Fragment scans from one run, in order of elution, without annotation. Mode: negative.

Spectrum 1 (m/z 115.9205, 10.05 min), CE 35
115.9204 543
99.9255 1000
86.1093 84
65.0696 79

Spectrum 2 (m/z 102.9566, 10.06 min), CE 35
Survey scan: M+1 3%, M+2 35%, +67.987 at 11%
91.0059 881
71.1991 894
70.1525 995
64.2735 921
62.2855 786
57.4671 1000
52.6202 902
52.2074 871
51.2113 804

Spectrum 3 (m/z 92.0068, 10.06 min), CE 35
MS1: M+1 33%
57.5322 1000
56.5486 846

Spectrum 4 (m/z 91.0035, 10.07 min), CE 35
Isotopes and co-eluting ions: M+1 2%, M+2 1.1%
78.5012 1000
66.9918 877
60.4893 967
56.7309 809

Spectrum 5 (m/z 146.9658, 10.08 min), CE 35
61.9881 1000

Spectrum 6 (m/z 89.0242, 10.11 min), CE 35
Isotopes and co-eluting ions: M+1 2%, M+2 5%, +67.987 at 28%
89.0241 1000
87.4930 151
84.6976 128
80.9747 132
75.1942 132
75.1217 118
66.8987 130
61.3820 157
58.7371 125
57.5192 113

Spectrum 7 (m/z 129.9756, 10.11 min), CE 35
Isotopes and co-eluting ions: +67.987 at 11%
61.9881 1000

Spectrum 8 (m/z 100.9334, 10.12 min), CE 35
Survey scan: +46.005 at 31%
62.4478 1000
58.9430 880

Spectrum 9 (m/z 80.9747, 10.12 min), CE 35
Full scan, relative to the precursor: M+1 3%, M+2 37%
61.3960 996
55.3910 1000
50.9124 776

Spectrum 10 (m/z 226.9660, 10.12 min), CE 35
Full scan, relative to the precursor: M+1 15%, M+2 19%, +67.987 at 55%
216.0000 44
162.9985 128
158.9783 407
142.9923 272
130.9833 1000
102.9884 435
92.9953 397
86.9934 99
70.9986 47

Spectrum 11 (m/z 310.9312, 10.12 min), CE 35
197.0278 34
184.0197 129
183.0119 1000
174.9558 140
170.0041 31
146.9609 110

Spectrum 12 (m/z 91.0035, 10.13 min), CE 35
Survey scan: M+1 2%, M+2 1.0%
75.3366 965
72.1188 965
55.8187 1000
51.1763 839

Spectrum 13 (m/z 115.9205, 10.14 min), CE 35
115.9203 661
113.3691 120
113.2066 100
99.9255 1000
84.9094 98
80.6843 100
74.8187 93
67.3879 80
64.6328 82
59.1278 94

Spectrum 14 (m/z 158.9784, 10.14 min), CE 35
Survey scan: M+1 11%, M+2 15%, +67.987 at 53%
130.9832 634
128.8614 52
106.0214 55
102.9884 1000
86.9934 103
73.9471 50
70.9986 67
68.9953 113

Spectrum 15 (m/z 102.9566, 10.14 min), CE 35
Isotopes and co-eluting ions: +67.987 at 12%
90.1288 1000
86.6921 854
74.9615 906
66.0778 958
61.6959 871
60.9424 873

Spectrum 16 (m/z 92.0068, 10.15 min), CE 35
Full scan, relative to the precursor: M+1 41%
76.0517 978
70.8032 981
53.0706 1000

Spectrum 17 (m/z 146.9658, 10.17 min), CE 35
61.9881 1000

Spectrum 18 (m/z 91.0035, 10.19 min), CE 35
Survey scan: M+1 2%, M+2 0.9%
62.1369 823
53.4065 1000

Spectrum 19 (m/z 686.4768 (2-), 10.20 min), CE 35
686.4766 384
650.5564 34
450.2615 36
394.3146 34
393.3121 63
281.2482 35
253.2171 1000
225.1859 77

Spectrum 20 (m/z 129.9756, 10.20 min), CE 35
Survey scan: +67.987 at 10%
61.9881 1000

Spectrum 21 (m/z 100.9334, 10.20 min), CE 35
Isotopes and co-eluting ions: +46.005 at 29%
95.7473 909
90.2876 987
89.8219 1000
64.2679 830
57.9228 890
54.0905 818
50.7691 917
50.0104 764
50.0054 789

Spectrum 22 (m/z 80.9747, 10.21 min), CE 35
57.8486 922
50.0901 1000

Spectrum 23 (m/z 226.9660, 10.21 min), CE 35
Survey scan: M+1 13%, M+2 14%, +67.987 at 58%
186.9989 58
162.9986 202
161.8624 47
158.9783 419
143.0329 45
142.9923 324
130.9833 1000
124.9605 45
114.9883 76
102.9884 404
93.0930 48
92.9955 404
89.8985 46
86.9933 138

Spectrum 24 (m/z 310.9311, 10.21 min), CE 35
197.0272 33
184.0197 148
183.0119 1000
174.9558 115
146.9608 103

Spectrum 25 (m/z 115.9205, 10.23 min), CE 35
115.9204 934
100.9098 155
99.9256 1000
53.9599 105

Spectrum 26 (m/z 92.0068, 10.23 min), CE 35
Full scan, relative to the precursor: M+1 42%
83.7932 805
70.0184 1000
52.5766 838

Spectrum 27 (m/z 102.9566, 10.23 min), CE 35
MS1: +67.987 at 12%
96.1049 825
67.6329 1000
61.1276 893
58.6050 836
57.4535 820
53.6133 940
50.6585 732
50.4152 786

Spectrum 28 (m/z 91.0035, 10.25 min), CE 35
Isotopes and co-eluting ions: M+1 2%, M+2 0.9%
70.5722 1000

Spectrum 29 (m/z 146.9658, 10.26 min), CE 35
61.9881 1000

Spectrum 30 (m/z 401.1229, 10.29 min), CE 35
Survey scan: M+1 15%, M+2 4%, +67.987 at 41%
333.1351 50
266.1511 54
265.1478 1000
96.9598 219

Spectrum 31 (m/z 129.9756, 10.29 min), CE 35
61.9881 1000

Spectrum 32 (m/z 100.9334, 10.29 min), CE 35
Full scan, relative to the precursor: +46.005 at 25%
65.0125 1000
63.3477 981
58.9681 945
58.7992 977

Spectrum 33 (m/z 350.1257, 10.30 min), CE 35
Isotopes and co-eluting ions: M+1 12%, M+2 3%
350.1253 54
266.1512 45
265.1478 1000
96.9598 447
61.9881 62

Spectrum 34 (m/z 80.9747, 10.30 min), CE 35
55.4801 876
52.0922 1000

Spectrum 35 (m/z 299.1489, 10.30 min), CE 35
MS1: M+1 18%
299.1461 1000
200.0312 24
199.0234 38
187.9415 26
186.0238 20
186.0152 77
185.0167 96
185.0079 573
184.0149 136
183.0119 114
172.0000 20
149.9948 17
144.0807 23
119.0500 22

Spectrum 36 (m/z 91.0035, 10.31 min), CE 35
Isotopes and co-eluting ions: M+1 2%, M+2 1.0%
78.1364 919
69.5924 711
63.5185 1000
63.5166 967
62.8474 970
58.2265 804
58.1594 767
53.4965 740
50.6539 715

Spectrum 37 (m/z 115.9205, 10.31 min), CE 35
115.9204 750
99.9590 79
99.9254 1000
51.9070 80

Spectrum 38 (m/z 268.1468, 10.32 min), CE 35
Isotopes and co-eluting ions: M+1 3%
268.1459 588
98.9639 177
98.9556 1000
96.9598 87

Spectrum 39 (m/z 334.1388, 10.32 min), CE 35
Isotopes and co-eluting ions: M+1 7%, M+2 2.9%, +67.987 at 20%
267.1418 68
266.1511 1000
265.1478 321
129.9753 49
98.9554 47
97.9589 42
96.9598 645
61.9880 70

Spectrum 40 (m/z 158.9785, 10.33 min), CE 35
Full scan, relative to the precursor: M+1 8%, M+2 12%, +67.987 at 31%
130.9834 670
102.9884 1000
86.9932 80
68.9953 178
58.9272 74
58.9225 60
57.0469 63
50.9216 59

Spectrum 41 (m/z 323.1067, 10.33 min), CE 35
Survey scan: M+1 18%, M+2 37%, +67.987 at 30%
266.1511 48
265.1478 1000
219.0045 33
198.9986 45
178.9922 45
96.9598 543

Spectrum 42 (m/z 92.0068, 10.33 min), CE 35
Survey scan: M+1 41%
86.0766 841
85.0010 842
84.9724 812
84.0510 888
79.9822 823
72.8990 854
69.0712 820
68.9236 919
68.9215 715
66.9269 898
66.0682 727
64.9148 818
62.9852 833
60.0483 717
55.0188 717
53.0444 796
52.8947 1000
50.8950 800

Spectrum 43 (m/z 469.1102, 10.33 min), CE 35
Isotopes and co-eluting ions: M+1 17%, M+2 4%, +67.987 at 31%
333.1353 135
266.1510 46
265.1478 1000
96.9598 125

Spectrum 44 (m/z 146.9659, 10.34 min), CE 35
61.9881 1000

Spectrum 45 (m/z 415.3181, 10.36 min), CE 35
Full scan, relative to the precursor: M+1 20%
271.2049 503
265.1476 856
132.0614 529
102.0555 1000
81.9711 476
71.0809 517

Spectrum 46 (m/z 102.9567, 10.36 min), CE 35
99.3274 874
96.3760 835
94.9867 842
81.0830 922
74.5408 966
56.5705 896
55.4251 1000
54.2718 814
53.0539 821

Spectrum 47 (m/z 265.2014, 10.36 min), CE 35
96.9599 1000

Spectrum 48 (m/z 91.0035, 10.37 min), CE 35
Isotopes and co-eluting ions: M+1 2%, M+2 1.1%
84.1020 956
64.3628 1000
59.6058 886

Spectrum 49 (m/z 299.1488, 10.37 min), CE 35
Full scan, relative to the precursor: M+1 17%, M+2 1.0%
299.1492 1000
253.2535 62
186.0162 31
185.0166 115
185.0078 706
184.0154 183
183.0119 126

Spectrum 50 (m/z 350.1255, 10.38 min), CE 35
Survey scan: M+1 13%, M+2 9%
350.1263 46
266.1518 34
265.1478 1000
96.9598 390
61.9879 59

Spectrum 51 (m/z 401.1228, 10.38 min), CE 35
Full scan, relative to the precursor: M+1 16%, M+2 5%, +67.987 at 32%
333.1345 44
266.1506 56
265.1477 1000
256.9838 30
129.9754 55
112.9850 35
96.9598 238
61.9879 63

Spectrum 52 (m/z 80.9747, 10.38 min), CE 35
77.9964 1000
76.9267 806
76.1080 777
73.9693 739
63.9704 875
61.9810 894
61.0056 801
58.0842 858
56.0325 768
55.9681 707
55.0432 901
54.0817 761
54.0247 767
50.0212 997

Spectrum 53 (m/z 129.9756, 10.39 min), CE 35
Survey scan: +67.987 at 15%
61.9881 1000

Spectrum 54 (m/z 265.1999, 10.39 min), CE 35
96.9598 1000

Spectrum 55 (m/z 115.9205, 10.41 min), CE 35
115.9205 791
99.9255 1000
70.0979 115
50.9691 105

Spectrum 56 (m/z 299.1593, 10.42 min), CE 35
253.2536 53
186.0244 45
186.0159 209
185.0166 170
185.0078 1000
184.0151 255
183.0118 139

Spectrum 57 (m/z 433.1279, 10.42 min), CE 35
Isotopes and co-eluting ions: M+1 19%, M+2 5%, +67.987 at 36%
365.1397 48
298.1559 77
297.1528 1000
183.0117 36

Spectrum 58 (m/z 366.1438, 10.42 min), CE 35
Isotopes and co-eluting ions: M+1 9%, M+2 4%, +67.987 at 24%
299.1456 52
298.1561 1000
297.1527 279
184.0140 44
183.0120 106

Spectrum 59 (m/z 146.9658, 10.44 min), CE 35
61.9881 1000

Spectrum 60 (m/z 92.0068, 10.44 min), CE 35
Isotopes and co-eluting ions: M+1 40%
68.5764 849
64.6478 1000
59.6998 907
56.8357 857
56.7607 827
56.4396 878
54.9125 854
54.2130 889
52.9443 896
51.9787 920

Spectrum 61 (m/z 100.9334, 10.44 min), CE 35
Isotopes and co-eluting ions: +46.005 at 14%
91.4006 823
70.9406 776
69.4754 791
65.6353 969
57.1907 790
55.3252 790
55.2634 893
54.2339 837
51.4131 1000

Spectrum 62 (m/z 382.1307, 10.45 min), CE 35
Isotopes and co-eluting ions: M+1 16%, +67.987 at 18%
382.1305 46
298.1566 72
297.1528 1000
184.0195 62
183.0122 101
61.9878 59

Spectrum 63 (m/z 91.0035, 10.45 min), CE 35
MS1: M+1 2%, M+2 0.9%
89.1289 955
78.4021 872
68.3858 908
59.8303 1000
58.1585 816

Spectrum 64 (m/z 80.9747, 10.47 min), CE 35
77.9649 1000
76.9233 885
70.1246 677
66.3832 748
62.2356 744
50.8941 669

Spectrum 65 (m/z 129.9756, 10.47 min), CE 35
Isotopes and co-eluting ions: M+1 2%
61.9881 1000

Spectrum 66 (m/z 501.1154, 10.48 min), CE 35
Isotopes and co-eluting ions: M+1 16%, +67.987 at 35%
365.1403 105
298.1561 48
297.1527 1000

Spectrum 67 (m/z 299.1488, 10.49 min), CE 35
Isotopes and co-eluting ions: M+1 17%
299.1459 1000
186.0245 25
186.0157 165
185.0166 83
185.0078 554
184.0148 121
183.0119 90

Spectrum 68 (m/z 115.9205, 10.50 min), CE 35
115.9203 767
99.9255 1000
86.1308 85
73.2379 98
68.4512 87
67.0879 83
52.4104 77
52.2938 96
50.6342 85

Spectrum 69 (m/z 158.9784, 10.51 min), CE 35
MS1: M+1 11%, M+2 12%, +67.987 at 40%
130.9833 658
117.0042 56
102.9884 1000
87.1104 56
86.9933 86
68.9953 166

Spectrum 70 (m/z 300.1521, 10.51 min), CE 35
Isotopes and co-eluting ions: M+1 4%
300.1505 1000
187.9412 94
187.0191 76
186.0114 164
185.0080 336
164.9272 95
136.9320 81
104.0666 55
89.9197 48

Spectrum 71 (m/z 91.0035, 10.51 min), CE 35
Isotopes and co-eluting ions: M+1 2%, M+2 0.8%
87.1350 1000
80.0450 928
73.5215 799
68.8969 834
62.2629 930
52.1010 752

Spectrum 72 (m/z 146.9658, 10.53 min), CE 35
61.9881 1000

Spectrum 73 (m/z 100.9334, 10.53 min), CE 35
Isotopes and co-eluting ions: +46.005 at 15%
89.9089 857
86.1017 927
81.0161 930
57.9894 940
55.9263 1000

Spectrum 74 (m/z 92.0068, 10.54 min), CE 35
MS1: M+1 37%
87.9542 740
86.8008 940
77.0018 883
75.7929 790
73.9916 805
73.8279 833
54.2909 1000
53.5055 844

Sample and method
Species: Vibrio cholerae
Instrument: Thermo Fusion Orbitrap
Run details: strain: N16961 background; method: rp neg; genotype: wild type; material: bacterial cells; sample source: Bacterial origin
Title: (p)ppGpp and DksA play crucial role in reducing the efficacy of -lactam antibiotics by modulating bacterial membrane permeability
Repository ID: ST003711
